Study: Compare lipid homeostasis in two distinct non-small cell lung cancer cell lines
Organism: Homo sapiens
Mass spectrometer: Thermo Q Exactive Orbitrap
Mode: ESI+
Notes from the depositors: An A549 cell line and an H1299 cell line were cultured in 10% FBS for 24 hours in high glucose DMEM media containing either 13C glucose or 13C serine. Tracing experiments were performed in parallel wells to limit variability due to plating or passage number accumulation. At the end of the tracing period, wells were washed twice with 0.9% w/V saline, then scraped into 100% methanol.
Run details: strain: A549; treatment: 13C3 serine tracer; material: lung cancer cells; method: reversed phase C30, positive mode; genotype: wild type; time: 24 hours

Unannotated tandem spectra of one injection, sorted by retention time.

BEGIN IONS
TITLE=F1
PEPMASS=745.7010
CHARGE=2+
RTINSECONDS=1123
384.326 100
387.345 80
401.354 64
105.070 63
386.342 61
385.328 60
402.357 33
131.085 26
60.081 17
665.592 16
668.617 15
117.070 14
604.537 14
403.366 13
355.298 13
404.368 13
122.096 12
106.073 9
184.072 8
143.085 8
367.301 7
159.116 7
385.463 7
278.246 6
192.314 6
71.085 6
407.588 6
81.070 6
END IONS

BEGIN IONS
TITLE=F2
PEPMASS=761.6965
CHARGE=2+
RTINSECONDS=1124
184.073 100
385.329 21
185.077 16
384.326 15
402.355 10
86.096 9
401.352 7
105.070 5
60.081 5
666.597 5
125.000 4
131.086 4
117.069 3
91.991 3
59.060 2
END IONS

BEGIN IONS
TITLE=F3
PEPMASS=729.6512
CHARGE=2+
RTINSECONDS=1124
384.325 100
412.356 60
105.070 55
401.351 46
385.329 43
386.343 31
131.085 29
429.385 26
117.070 23
402.353 19
355.300 11
145.101 10
122.096 8
159.117 8
173.133 7
187.148 7
696.035 7
383.330 7
403.365 6
666.605 6
387.345 6
552.965 5
103.152 5
86.151 5
406.195 5
110.237 4
270.315 4
109.101 4
END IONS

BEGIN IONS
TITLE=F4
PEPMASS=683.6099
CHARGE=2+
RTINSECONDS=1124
647.634 100
382.387 88
384.325 88
383.390 61
100.112 61
381.383 33
401.352 28
105.070 27
365.360 21
131.085 20
101.115 18
117.070 15
355.299 14
366.364 11
117.138 10
364.358 9
145.101 9
386.341 5
83.085 4
367.299 4
81.070 4
95.086 4
201.164 4
109.101 4
159.117 4
187.148 3
118.142 3
122.096 3
END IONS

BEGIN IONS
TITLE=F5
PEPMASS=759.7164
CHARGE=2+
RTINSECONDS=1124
415.376 100
414.372 77
105.070 65
385.329 63
59.061 60
74.096 57
384.324 48
299.061 39
401.353 28
91.057 21
402.354 20
359.028 18
300.061 18
432.401 18
73.047 17
167.055 16
431.399 16
106.073 15
360.028 14
131.086 14
225.042 14
117.070 14
184.073 12
239.095 12
387.344 11
696.647 10
91.991 10
386.339 7
END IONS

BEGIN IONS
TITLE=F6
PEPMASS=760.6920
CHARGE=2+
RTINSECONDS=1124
184.073 100
384.326 25
401.353 15
86.096 7
105.070 7
60.081 4
665.598 4
117.070 4
355.299 4
131.086 4
59.060 3
415.375 3
125.000 3
299.061 3
74.096 2
301.059 2
END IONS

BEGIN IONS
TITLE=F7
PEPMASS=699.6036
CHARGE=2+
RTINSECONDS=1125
384.327 100
105.070 99
382.309 53
401.353 45
400.357 45
131.085 35
355.299 27
399.336 27
117.070 22
122.096 20
417.344 20
155.085 13
145.102 12
185.665 11
285.337 11
182.820 11
83.017 10
83.791 10
119.594 10
161.538 9
53.785 9
51.802 7
END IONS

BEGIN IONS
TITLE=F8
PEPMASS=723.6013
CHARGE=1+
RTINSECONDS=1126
723.600 100
59.061 2
677.131 2
91.991 2
530.792 2
125.997 2
120.842 1
51.906 1
END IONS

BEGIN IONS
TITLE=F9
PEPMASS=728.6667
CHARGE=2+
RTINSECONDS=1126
384.325 100
401.352 45
105.070 33
131.085 18
386.342 15
355.298 14
117.070 13
665.595 10
647.639 6
122.096 6
145.101 5
97.101 4
409.318 4
565.070 4
159.117 4
731.810 4
346.169 3
638.810 3
437.547 3
95.085 3
220.802 3
137.866 3
215.180 3
243.486 3
123.498 3
66.310 3
235.427 3
261.388 3
END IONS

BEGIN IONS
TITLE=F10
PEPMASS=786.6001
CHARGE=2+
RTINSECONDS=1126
184.073 100
86.096 7
442.404 4
384.326 4
105.070 4
74.097 3
124.999 3
414.373 3
121.541 2
740.076 2
743.525 2
180.176 2
166.134 2
712.086 2
73.152 2
59.105 2
END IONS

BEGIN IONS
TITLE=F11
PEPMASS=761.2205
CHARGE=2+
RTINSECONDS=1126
184.073 100
384.325 33
401.353 18
385.329 10
299.061 9
300.062 8
91.057 8
105.070 8
86.096 7
131.085 6
402.357 6
167.055 6
301.059 6
355.298 5
59.060 5
73.047 5
185.076 4
125.000 4
360.028 4
665.594 4
117.070 4
60.081 4
239.095 4
361.024 3
60.056 3
666.595 3
416.379 3
415.379 3
END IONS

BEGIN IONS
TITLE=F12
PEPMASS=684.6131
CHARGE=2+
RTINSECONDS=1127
385.329 100
384.325 85
648.637 73
105.070 65
383.390 55
100.112 41
382.387 40
117.070 34
131.085 32
386.339 25
401.350 25
358.309 23
356.303 21
402.355 21
384.390 20
118.050 16
365.358 14
106.073 13
145.101 12
453.544 11
366.361 10
83.086 10
355.299 10
381.383 10
368.301 10
356.524 9
482.057 9
172.980 9
END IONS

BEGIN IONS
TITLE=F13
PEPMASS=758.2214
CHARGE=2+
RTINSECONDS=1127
299.061 100
359.028 55
414.372 41
167.055 29
239.094 28
384.325 25
415.036 23
355.069 22
225.042 21
344.976 18
429.088 15
695.644 15
401.352 13
149.045 13
431.399 11
285.010 9
105.070 8
281.051 8
503.105 7
221.085 6
341.017 4
386.341 3
355.298 3
342.997 3
131.085 3
418.994 2
117.070 2
184.073 2
END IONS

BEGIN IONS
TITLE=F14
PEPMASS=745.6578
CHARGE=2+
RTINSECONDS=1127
384.326 100
387.344 58
105.070 52
386.342 52
385.330 51
401.353 48
60.081 21
402.356 20
131.086 19
404.370 16
403.369 15
117.070 15
122.096 14
355.299 12
665.599 10
106.073 9
145.101 8
356.302 8
668.615 6
400.352 5
325.065 5
201.164 5
200.787 5
184.073 5
253.878 5
118.073 5
751.085 5
81.069 4
END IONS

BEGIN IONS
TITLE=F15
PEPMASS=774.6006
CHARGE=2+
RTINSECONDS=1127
184.073 100
74.096 15
384.327 12
86.096 9
412.357 9
401.352 8
429.384 7
105.070 5
131.085 4
693.627 4
125.000 3
60.081 2
91.991 2
762.695 2
END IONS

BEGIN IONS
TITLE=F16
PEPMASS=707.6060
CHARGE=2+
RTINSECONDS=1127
707.605 100
184.073 8
397.531 5
122.394 5
355.206 4
130.380 4
181.113 4
96.011 4
60.288 4
51.615 4
88.940 3
93.429 3
76.056 3
END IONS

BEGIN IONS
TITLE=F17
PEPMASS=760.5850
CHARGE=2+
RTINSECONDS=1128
184.073 100
384.325 35
401.352 19
299.062 16
91.057 14
167.055 12
301.059 9
105.070 8
86.096 8
239.094 7
300.062 7
361.026 7
73.047 6
359.027 6
665.594 6
131.085 5
225.043 5
355.299 4
117.070 4
60.081 4
360.028 4
59.061 4
149.045 3
125.000 3
415.375 3
417.034 3
416.380 3
415.036 2
END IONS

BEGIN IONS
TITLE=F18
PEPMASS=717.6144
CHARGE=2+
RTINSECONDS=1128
105.070 100
384.325 97
387.344 70
386.341 54
385.329 47
401.352 37
131.085 26
402.356 21
404.370 20
117.070 20
417.346 20
372.324 19
382.310 16
122.097 14
145.101 13
400.318 12
403.369 11
106.073 10
399.339 10
355.299 10
663.578 9
359.312 8
681.594 8
668.618 8
187.148 7
132.089 6
367.304 6
143.086 6
END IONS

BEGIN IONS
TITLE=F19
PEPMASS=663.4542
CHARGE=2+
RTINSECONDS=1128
495.265 100
381.383 73
439.201 56
100.112 46
645.629 28
551.328 25
364.357 17
383.139 16
607.392 7
327.077 7
355.836 6
117.139 6
483.068 5
217.297 5
174.192 5
643.150 5
383.398 5
99.162 5
254.169 4
241.948 4
110.245 4
277.969 4
259.515 4
65.619 4
52.456 3
77.509 3
67.547 3
END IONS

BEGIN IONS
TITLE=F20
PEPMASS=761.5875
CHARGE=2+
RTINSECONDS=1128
184.073 100
385.328 24
384.325 24
91.057 14
299.062 14
402.354 13
185.077 13
401.352 12
167.055 12
300.063 11
301.058 11
73.047 8
86.096 7
60.081 6
666.595 6
105.070 6
360.028 6
131.086 5
239.094 5
361.025 5
117.070 4
226.042 4
302.062 4
225.042 3
345.976 3
240.095 3
355.299 3
359.030 3
END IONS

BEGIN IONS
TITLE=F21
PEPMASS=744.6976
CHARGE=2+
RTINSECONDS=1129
386.342 100
384.326 81
105.070 53
401.352 38
403.367 25
131.086 15
60.081 14
59.061 13
122.096 11
400.360 11
355.300 11
667.610 8
117.070 8
382.309 7
145.101 6
603.533 6
414.374 5
367.300 5
681.590 4
81.070 4
83.086 4
187.148 4
399.335 4
431.398 4
60.056 3
663.576 3
97.101 3
143.085 3
END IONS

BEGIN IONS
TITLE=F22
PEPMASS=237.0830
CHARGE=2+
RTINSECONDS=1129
116.968 100
195.036 47
134.978 9
152.989 4
237.082 3
END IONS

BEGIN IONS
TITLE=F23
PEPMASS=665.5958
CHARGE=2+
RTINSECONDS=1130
381.384 100
100.112 98
383.399 96
647.644 69
366.373 25
364.357 24
117.139 22
83.086 5
55.054 3
384.326 2
95.085 2
END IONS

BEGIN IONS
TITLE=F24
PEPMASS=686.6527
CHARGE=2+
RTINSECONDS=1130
387.345 100
105.070 89
386.341 85
385.329 58
384.325 36
106.073 18
131.085 17
404.371 15
402.355 14
117.070 12
401.352 12
403.367 11
122.096 11
356.302 7
145.101 6
355.298 6
132.089 4
668.616 4
358.310 4
118.073 4
173.133 3
367.299 3
187.149 3
95.085 3
143.085 3
120.081 2
97.101 2
109.101 2
END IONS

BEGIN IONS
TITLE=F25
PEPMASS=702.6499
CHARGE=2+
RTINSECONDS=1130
385.329 100
384.326 80
402.356 45
401.352 37
105.070 35
358.310 27
131.086 25
117.070 21
355.299 13
356.302 11
666.599 10
145.101 10
122.096 6
375.337 6
132.089 5
106.073 5
118.073 4
95.085 4
368.303 4
173.132 4
201.164 4
367.300 3
120.081 3
146.104 3
159.117 3
143.086 3
187.148 3
109.101 3
END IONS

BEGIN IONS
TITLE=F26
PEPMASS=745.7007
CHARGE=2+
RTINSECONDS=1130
384.326 100
401.353 58
387.344 38
105.070 38
386.341 37
385.330 34
131.085 15
402.354 14
665.594 12
117.070 11
60.081 11
122.097 11
404.370 10
355.299 10
403.366 9
668.604 9
356.303 8
145.101 7
106.073 6
184.073 5
95.085 5
118.073 5
59.061 5
173.134 4
143.086 4
572.155 4
171.117 4
174.526 4
END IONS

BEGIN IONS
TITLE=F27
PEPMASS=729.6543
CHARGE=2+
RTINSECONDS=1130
384.326 100
105.070 59
412.357 58
401.353 50
386.341 43
385.329 35
131.085 33
117.070 24
429.383 20
402.355 17
355.299 13
145.102 11
403.368 10
187.148 8
387.344 7
122.096 6
367.299 6
173.133 5
383.333 5
91.991 5
261.458 5
484.645 4
180.808 4
447.101 4
109.928 4
67.987 4
141.439 4
218.153 4
END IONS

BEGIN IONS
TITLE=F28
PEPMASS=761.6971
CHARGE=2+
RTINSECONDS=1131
184.073 100
385.330 37
384.326 29
402.357 18
401.352 15
185.077 15
666.607 13
131.085 9
105.070 9
60.081 8
59.060 8
86.096 7
91.057 6
301.059 5
117.070 5
299.062 5
356.302 4
167.055 4
91.998 4
125.000 4
355.297 4
122.097 4
300.058 3
338.693 3
231.164 3
60.056 3
230.793 3
239.094 3
END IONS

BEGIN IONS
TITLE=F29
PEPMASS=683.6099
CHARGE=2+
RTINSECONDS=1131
384.326 100
382.387 100
647.635 97
100.112 65
383.390 61
381.384 41
105.070 33
401.353 27
365.361 23
131.086 23
101.115 17
117.070 17
366.364 15
355.299 15
117.138 12
145.101 8
364.357 8
386.340 6
83.086 5
173.132 4
143.085 4
367.300 4
118.142 4
159.117 4
109.101 4
187.149 3
95.085 3
122.096 3
END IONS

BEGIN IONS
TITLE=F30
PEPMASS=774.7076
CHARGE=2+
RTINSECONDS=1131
184.073 100
74.096 14
384.325 8
86.096 7
412.358 7
401.352 5
429.383 3
105.070 3
125.000 3
131.086 3
693.628 2
60.081 2
END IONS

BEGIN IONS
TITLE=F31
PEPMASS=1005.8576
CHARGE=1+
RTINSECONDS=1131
1005.855 100
705.589 99
381.380 8
100.112 6
483.262 5
576.464 4
184.074 4
96.864 4
END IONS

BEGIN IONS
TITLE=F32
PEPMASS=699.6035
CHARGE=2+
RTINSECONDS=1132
384.326 100
105.070 66
382.308 30
401.350 30
400.357 28
399.335 22
131.086 19
122.096 19
117.070 17
355.301 14
417.343 12
663.583 12
386.339 9
145.101 8
201.162 8
302.986 8
365.286 8
116.033 7
112.626 7
224.881 6
157.102 6
70.295 6
79.447 6
340.627 6
156.292 6
174.480 6
89.085 6
191.674 6
END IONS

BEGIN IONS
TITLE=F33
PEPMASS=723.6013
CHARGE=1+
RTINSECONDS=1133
723.600 100
59.061 2
295.733 1
470.690 1
59.049 1
133.918 1
53.055 1
END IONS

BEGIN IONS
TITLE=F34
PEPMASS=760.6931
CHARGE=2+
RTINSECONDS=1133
184.073 100
384.325 57
401.352 29
105.070 10
59.061 9
665.599 9
131.085 8
355.300 8
86.096 7
60.081 6
117.070 5
415.376 4
74.096 4
60.056 3
122.096 3
416.379 3
125.000 3
367.298 2
145.101 2
END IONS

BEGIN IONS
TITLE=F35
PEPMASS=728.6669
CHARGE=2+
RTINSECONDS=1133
384.325 100
401.352 52
105.070 30
131.085 17
355.300 17
386.341 16
117.070 10
145.101 8
91.999 7
337.287 6
665.597 6
215.181 6
122.096 6
143.086 6
288.297 4
187.147 4
199.150 4
121.790 3
59.439 3
52.969 3
END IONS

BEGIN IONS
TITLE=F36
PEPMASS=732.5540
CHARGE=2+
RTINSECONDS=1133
387.344 100
384.325 97
386.338 69
105.070 66
388.347 62
385.329 54
401.353 53
591.534 31
402.355 24
404.371 24
131.085 24
106.073 23
403.362 21
117.070 15
355.299 15
122.096 13
405.373 13
669.620 13
665.596 11
184.073 10
145.101 9
95.085 9
132.089 8
81.070 7
109.101 7
83.085 6
356.302 6
69.070 6
END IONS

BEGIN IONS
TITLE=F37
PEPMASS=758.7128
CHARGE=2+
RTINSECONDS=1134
414.373 100
384.325 60
74.096 49
105.070 40
401.352 27
431.399 19
131.085 13
355.300 11
386.342 10
117.070 9
184.074 9
695.643 7
617.551 6
122.096 6
81.070 5
58.065 5
412.357 5
145.102 4
299.062 4
83.086 4
109.101 3
135.117 3
167.055 3
187.148 3
69.070 3
429.382 3
144.369 2
174.715 2
END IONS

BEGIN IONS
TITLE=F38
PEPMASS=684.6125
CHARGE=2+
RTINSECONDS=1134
385.328 100
384.326 87
105.070 71
648.636 52
382.386 46
131.085 40
383.390 37
402.355 33
100.112 29
384.395 28
401.351 21
117.070 21
101.115 19
381.383 18
386.341 17
118.050 16
365.361 14
145.101 13
91.992 12
81.070 11
646.632 9
355.298 9
118.073 9
358.310 9
122.096 9
366.363 9
367.301 9
132.088 7
END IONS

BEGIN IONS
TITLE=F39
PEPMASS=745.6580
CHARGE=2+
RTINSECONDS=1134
384.326 100
401.353 59
105.070 38
385.328 36
387.343 34
386.341 33
402.354 17
665.596 16
355.299 15
131.085 14
117.070 13
404.369 11
60.081 11
403.367 10
145.101 9
122.096 8
106.073 6
59.060 6
668.618 6
367.297 4
184.073 4
201.162 4
60.056 4
81.070 3
569.854 3
59.049 3
369.565 3
143.085 3
END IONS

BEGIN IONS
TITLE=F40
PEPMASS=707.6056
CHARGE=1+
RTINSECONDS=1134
707.605 100
184.073 2
635.068 2
86.902 2
72.888 1
END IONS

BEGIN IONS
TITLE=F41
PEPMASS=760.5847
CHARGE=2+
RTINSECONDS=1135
184.073 100
384.325 56
401.352 33
59.061 13
105.070 12
665.599 10
355.298 8
131.085 8
60.081 7
86.096 7
415.374 6
117.070 5
60.056 4
74.096 4
367.298 4
125.000 3
145.101 3
385.330 3
122.096 2
187.148 2
414.371 2
END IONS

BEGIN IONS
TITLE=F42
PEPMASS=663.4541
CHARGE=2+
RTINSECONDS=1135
495.265 100
439.203 59
381.383 51
551.327 31
100.112 26
383.141 23
645.628 16
364.357 13
607.388 9
117.139 7
57.070 6
327.076 6
453.549 4
624.525 4
218.863 4
428.571 4
678.357 4
141.825 3
189.093 3
144.112 3
82.622 3
103.529 3
88.920 3
77.348 3
86.008 3
56.198 3
59.325 3
82.755 3
END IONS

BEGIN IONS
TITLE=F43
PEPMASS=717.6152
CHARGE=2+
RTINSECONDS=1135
105.070 100
384.326 90
387.344 54
386.341 42
401.352 36
385.331 35
131.085 33
122.096 18
417.347 18
404.370 17
372.325 16
117.070 16
382.310 15
399.337 14
402.355 12
403.367 10
400.321 10
355.298 10
663.579 8
106.073 8
668.617 8
145.101 8
697.406 7
359.313 7
91.992 6
367.299 6
695.278 6
539.254 5
END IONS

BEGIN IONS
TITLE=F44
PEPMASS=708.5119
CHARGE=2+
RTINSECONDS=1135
495.266 100
551.330 50
439.204 33
607.389 33
663.451 12
174.437 7
375.207 6
148.208 6
383.142 6
159.946 6
168.481 6
219.205 5
81.860 5
94.378 5
185.151 5
109.775 5
109.174 5
110.630 5
89.675 4
51.485 4
56.609 4
END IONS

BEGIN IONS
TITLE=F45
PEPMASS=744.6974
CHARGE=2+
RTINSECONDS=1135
386.341 100
384.326 86
105.070 48
401.353 32
403.368 25
59.061 18
131.085 15
60.081 14
117.070 11
122.096 10
355.299 10
382.310 8
667.609 8
400.358 7
414.373 6
399.338 5
663.582 5
417.343 4
60.056 4
201.163 4
159.117 4
145.101 4
95.085 4
431.398 3
367.304 3
120.080 3
173.132 3
681.590 3
END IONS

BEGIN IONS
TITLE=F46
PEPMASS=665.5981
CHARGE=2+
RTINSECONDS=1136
100.112 100
381.383 99
383.399 98
647.644 65
364.356 24
366.373 24
117.138 22
83.086 5
384.327 3
55.054 3
105.070 2
END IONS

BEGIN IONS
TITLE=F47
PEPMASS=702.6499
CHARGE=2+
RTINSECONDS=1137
385.329 100
384.326 90
402.355 46
105.070 45
401.352 41
358.310 29
131.086 24
117.070 21
356.302 15
666.600 14
355.299 11
145.101 9
132.089 8
375.336 7
106.073 6
187.148 5
122.096 5
367.299 5
368.302 5
201.164 5
118.073 4
143.086 4
95.085 4
81.070 3
639.577 3
120.081 3
159.116 3
173.132 3
END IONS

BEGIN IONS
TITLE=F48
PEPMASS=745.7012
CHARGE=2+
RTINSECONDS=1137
384.326 100
401.354 71
387.344 48
105.070 48
385.329 46
386.342 45
402.354 24
131.085 24
665.601 19
355.299 16
122.096 15
60.081 13
404.370 13
117.070 11
106.074 11
668.606 11
403.368 10
91.991 8
59.061 8
356.302 7
145.101 6
367.297 5
171.980 4
373.014 4
68.117 4
108.027 4
99.934 4
89.684 4
END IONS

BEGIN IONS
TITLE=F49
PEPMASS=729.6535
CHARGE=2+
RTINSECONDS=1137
384.326 100
105.070 55
412.358 49
131.085 36
385.329 34
401.352 33
386.341 28
117.070 25
429.383 24
402.353 15
355.299 14
145.101 10
122.096 10
356.302 10
403.365 8
387.346 7
215.179 6
395.333 6
383.330 6
159.117 5
69.070 5
483.227 5
323.699 5
410.306 5
222.191 5
635.781 4
277.142 4
141.524 4
END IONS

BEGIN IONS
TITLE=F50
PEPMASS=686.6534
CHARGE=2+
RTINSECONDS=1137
387.344 100
105.070 94
386.341 84
385.329 50
384.325 38
402.355 19
131.085 17
404.370 16
106.073 16
122.096 12
401.352 12
403.367 12
117.070 12
356.302 9
358.309 7
132.089 6
145.101 6
668.615 6
355.299 5
118.073 4
95.085 3
83.086 3
368.301 3
173.133 3
81.070 3
187.148 3
294.278 3
143.085 2
END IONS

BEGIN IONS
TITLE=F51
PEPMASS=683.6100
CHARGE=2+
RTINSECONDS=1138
647.635 100
384.325 98
382.386 97
100.112 73
383.390 71
381.383 45
105.070 36
401.352 28
365.360 26
131.086 21
101.115 19
355.298 17
366.363 15
117.070 14
117.138 14
364.355 12
145.101 8
386.340 5
83.085 5
122.096 5
201.164 5
382.436 5
187.148 5
645.626 5
367.299 4
173.132 4
143.086 3
159.117 3
END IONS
